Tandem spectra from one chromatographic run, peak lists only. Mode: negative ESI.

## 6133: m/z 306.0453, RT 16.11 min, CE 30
m/e|Abundance (%)
130.0165|15
131.0122|21
145.0284|5
173.0271|13
174.0222|90
175.0193|100
199.1690|45
218.0310|6
234.1847|15
244.0252|9
245.0230|5
261.0396|5
262.0387|19
263.0346|11
266.9879|7
287.0392|27
288.0338|74
289.0326|24
306.0430|4

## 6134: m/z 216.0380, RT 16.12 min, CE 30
m/e|Abundance (%)
72.9012|1
85.0125|3
86.0085|11
87.0051|4
115.0494|1
130.0152|2
131.0123|1
143.0353|6
152.9959|2
171.0303|22
173.1436|1
197.0032|2
198.0274|2
199.0223|5
216.0385|100

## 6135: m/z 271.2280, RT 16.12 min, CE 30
m/e|Abundance (%)
59.0125|1
63.0357|1
69.9216|2
83.0487|1
182.9879|1
186.9970|1
204.9881|1
210.9992|1
225.2214|1
227.2028|1
231.0082|1
247.7892|1
253.2191|2
271.2294|100

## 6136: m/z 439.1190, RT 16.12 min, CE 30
m/e|Abundance (%)
71.9124|2
93.0330|1
185.0597|2
197.0609|2
261.0916|1
289.0884|6
330.2300|1
341.2922|1
365.1219|6
367.1322|2
378.9813|3
395.1264|2
439.1204|100

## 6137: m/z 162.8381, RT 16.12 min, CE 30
m/e|Abundance (%)
72.9733|2
89.0034|4
92.9938|5
94.0602|2
118.9918|23
130.0152|3
131.0123|7
142.9926|7
144.0314|3
162.8380|100

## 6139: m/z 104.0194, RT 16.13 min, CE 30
m/e|Abundance (%)
53.2807|47
56.1849|43
71.6966|100
98.0994|50

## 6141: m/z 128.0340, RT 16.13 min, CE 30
m/e|Abundance (%)
51.4299|36
53.5458|31
56.2201|31
105.3186|30
112.8267|30
128.0344|100

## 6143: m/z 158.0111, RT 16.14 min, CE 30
m/e|Abundance (%)
92.9947|4
102.9868|6
114.9875|8
129.0199|10
130.0153|100
131.0123|99
158.0108|24

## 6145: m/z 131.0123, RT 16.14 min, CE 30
m/e|Abundance (%)
71.6626|100
78.7144|69
99.8401|74

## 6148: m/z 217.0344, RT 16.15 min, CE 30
m/e|Abundance (%)
86.0086|6
87.0051|7
131.0123|1
143.0352|3
144.0311|6
171.0303|7
172.0274|22
199.0250|2
200.0197|4
217.0359|100

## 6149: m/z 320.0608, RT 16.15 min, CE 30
m/e|Abundance (%)
130.0152|22
131.0123|40
144.0314|15
145.0284|17
173.0270|21
174.0245|92
175.0194|100
188.0398|47
189.0362|55
214.9942|19
216.9904|11
236.9968|11
244.0257|15
245.0230|13
258.0414|16
276.0550|27
287.0395|12
288.0338|31
289.0333|16
301.0570|24
302.0503|90
303.0487|26

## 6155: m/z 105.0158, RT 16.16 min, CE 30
m/e|Abundance (%)
58.9806|23
68.0916|23
70.4643|100
75.2112|23
97.3672|26
97.7226|33
105.0158|31

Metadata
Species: Homo sapiens
MS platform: Agilent 6545 QTOF
Extract: 80% methanol
Genotype: control (empty vector)
Strain: MDA-MB-231
Material: breast cancer cells
Run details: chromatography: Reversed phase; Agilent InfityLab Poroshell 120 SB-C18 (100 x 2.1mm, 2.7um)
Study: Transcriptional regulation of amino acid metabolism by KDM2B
